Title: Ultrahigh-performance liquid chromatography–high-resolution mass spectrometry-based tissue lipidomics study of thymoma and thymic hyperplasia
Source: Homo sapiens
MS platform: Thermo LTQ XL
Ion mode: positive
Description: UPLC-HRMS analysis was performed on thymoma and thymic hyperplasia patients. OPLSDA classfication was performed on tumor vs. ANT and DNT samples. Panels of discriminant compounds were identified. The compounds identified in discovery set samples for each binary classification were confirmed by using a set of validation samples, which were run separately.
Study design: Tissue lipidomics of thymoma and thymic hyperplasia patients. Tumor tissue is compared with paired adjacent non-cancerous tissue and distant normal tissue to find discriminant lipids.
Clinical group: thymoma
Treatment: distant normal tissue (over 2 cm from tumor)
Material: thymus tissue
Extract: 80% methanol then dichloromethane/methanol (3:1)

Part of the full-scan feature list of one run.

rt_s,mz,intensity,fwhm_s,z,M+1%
779,690.600,7.2e3,18,1,39
779,198.646,4.2e3,14,-,-
779,652.585,3.4e3,20,-,-
780,117.138,7.0e4,33,-,-
780,662.569,4.9e3,20,-,-
782,716.616,8.2e3,18,-,-
782,180.101,4.6e3,18,-,-
782,504.511,3.4e3,24,-,-
783,186.148,6.7e3,40,-,-
783,689.587,3.5e3,18,-,-
784,139.049,5.7e3,48,-,-
784,134.986,5.5e3,14,-,-
784,197.153,3.1e3,127,-,-
786,761.650,1.0e4,20,1,48
786,114.054,2.9e3,76,-,-
788,688.584,7.5e3,17,-,-
788,717.619,4.3e3,17,-,-
789,680.579,6.1e3,14,1,39
789,384.934,4.5e3,116,-,-
789,218.212,3.0e3,11,-,-
790,161.070,3.3e3,45,-,-
792,813.681,5.6e3,19,-,-
793,117.138,7.0e4,34,-,-
793,668.652,4.2e3,18,-,-
796,196.154,6.8e3,56,-,-
799,141.113,2.1e4,123,-,-
799,831.692,6.5e3,21,-,-
799,198.646,4.2e3,23,-,-
800,172.152,3.2e3,55,-,-
802,123.055,5.6e4,8,-,-
803,175.163,7.1e3,51,-,-
803,758.255,7.0e3,14,1,70
803,758.195,6.4e3,18,-,-
803,758.184,4.4e3,14,-,-
803,809.229,3.8e3,19,-,-
803,832.694,3.6e3,22,-,-
803,759.187,3.4e3,21,-,-
803,732.611,3.2e3,22,1,49
803,790.245,3.0e3,18,-,-
804,115.086,4.0e3,56,-,-
807,143.081,3.9e3,15,-,-
807,764.211,3.0e3,18,-,-
808,786.251,5.6e4,16,1,55
808,196.759,6.1e3,12,-,-
808,814.281,3.3e3,15,-,-
808,810.230,2.9e3,18,1,72
809,759.199,5.2e3,10,1,77
810,773.651,6.5e4,22,1,34
810,198.648,3.9e3,18,-,-
811,763.214,1.2e4,16,-,-
812,168.123,1.2e4,247,-,-
812,118.122,4.1e3,77,-,-
813,177.033,7.6e4,5,-,-
814,802.628,4.3e3,25,1,73
817,805.676,4.2e3,14,1,52
819,111.091,2.6e4,282,-,-
821,104.070,3.0e4,182,-,-
821,788.258,3.1e3,4,-,-
821,239.148,3.1e3,40,-,-
824,196.761,6.5e3,24,-,-
825,220.039,4.4e3,14,-,-
825,244.190,3.9e3,55,-,-
826,294.981,6.4e3,134,-,-
827,196.757,5.7e3,5,-,-
827,592.601,3.5e3,16,-,-
827,131.117,3.4e3,155,-,-
829,614.570,3.3e4,12,1,31
829,591.493,5.1e3,14,1,34
831,750.625,6.5e3,18,-,-
832,196.762,6.4e3,8,-,-
832,608.595,3.2e3,14,-,-
833,586.538,1.9e4,14,1,35
833,762.598,9.7e3,13,-,-
833,792.668,8.6e3,26,-,-
833,331.339,6.0e3,36,-,-
833,716.615,3.1e3,10,1,54
834,662.570,5.5e4,10,1,29
834,690.601,2.8e4,10,1,42
834,782.602,7.1e3,13,1,53
834,1181.061,3.8e3,7,-,-
834,356.351,3.6e3,80,-,-
834,1186.016,3.5e3,11,1,83
835,196.760,7.3e3,6,-,-
835,819.591,4.2e3,56,-,-
835,739.623,3.6e3,16,-,-
836,358.367,3.9e4,173,1,17
836,764.637,6.8e3,48,1,63
836,763.601,5.3e3,11,-,-
836,824.649,4.0e3,16,1,53
836,803.659,3.8e3,16,-,-
836,938.762,2.9e3,18,-,-
837,774.635,5.2e4,13,1,37
837,617.510,3.5e4,9,1,35
837,502.314,7.0e3,38,-,-
837,740.617,5.9e3,9,1,39
837,688.584,4.2e3,13,-,-
837,577.511,3.1e3,6,-,-
837,313.273,2.9e3,9,-,-
838,196.757,8.1e3,11,-,-
838,790.652,7.8e3,13,1,39
